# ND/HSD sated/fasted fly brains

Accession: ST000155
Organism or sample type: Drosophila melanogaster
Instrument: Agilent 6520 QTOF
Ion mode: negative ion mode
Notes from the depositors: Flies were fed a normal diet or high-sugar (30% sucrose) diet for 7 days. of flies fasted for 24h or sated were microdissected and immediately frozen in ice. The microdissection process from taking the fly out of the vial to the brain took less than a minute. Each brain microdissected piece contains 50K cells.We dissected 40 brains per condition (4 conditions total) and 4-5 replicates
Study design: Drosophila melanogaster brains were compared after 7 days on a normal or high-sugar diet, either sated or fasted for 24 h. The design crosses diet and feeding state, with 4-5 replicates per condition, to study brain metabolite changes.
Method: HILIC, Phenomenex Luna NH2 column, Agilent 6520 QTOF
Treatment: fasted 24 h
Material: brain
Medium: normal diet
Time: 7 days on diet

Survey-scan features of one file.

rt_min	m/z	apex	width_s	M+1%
0.17	214.913	8.1e2	42	-
0.20	177.038	7.6e2	16	-
0.28	414.875	6.9e2	16	-
0.30	199.171	7.1e2	16	-
0.32	193.053	1.3e3	35	-
0.32	370.869	7.5e2	12	-
0.33	253.023	7.8e2	10	-
0.35	234.922	9.8e2	17	-
0.38	209.070	6.5e2	7	-
0.48	247.044	1.1e3	6	-
0.50	414.867	8.1e2	7	-
0.50	475.843	7.8e2	13	-
0.50	235.181	7.1e2	25	-
0.52	285.100	1.6e3	23	-
0.52	417.073	9.5e2	8	-
0.55	435.083	1.7e3	15	35
0.55	414.874	6.2e2	14	-
0.57	968.998	8.9e2	29	-
0.58	249.025	8.8e2	13	-
0.58	310.904	7.2e2	6	-
0.62	1031.978	6.6e2	13	-
0.65	261.058	6.7e2	15	-
0.67	210.922	1.8e3	15	-
0.68	285.046	1.1e3	50	-
0.68	234.924	9.9e2	12	-
0.70	176.983	6.6e2	11	-
0.73	155.949	1.2e3	8	-
0.73	177.042	1.1e3	20	-
0.73	358.878	6.7e2	57	-
0.75	356.993	6.4e2	36	-
0.78	247.047	1.2e3	18	-
0.78	398.860	6.2e2	17	-
0.80	193.056	1.1e3	9	-
0.80	274.884	6.5e2	4	-
0.82	212.074	6.8e2	63	-
0.83	318.886	6.9e2	68	-
0.83	1031.988	6.3e2	9	-
0.85	176.928	7.1e2	41	-
0.87	253.019	7.4e2	34	-
0.87	138.940	6.6e2	13	-
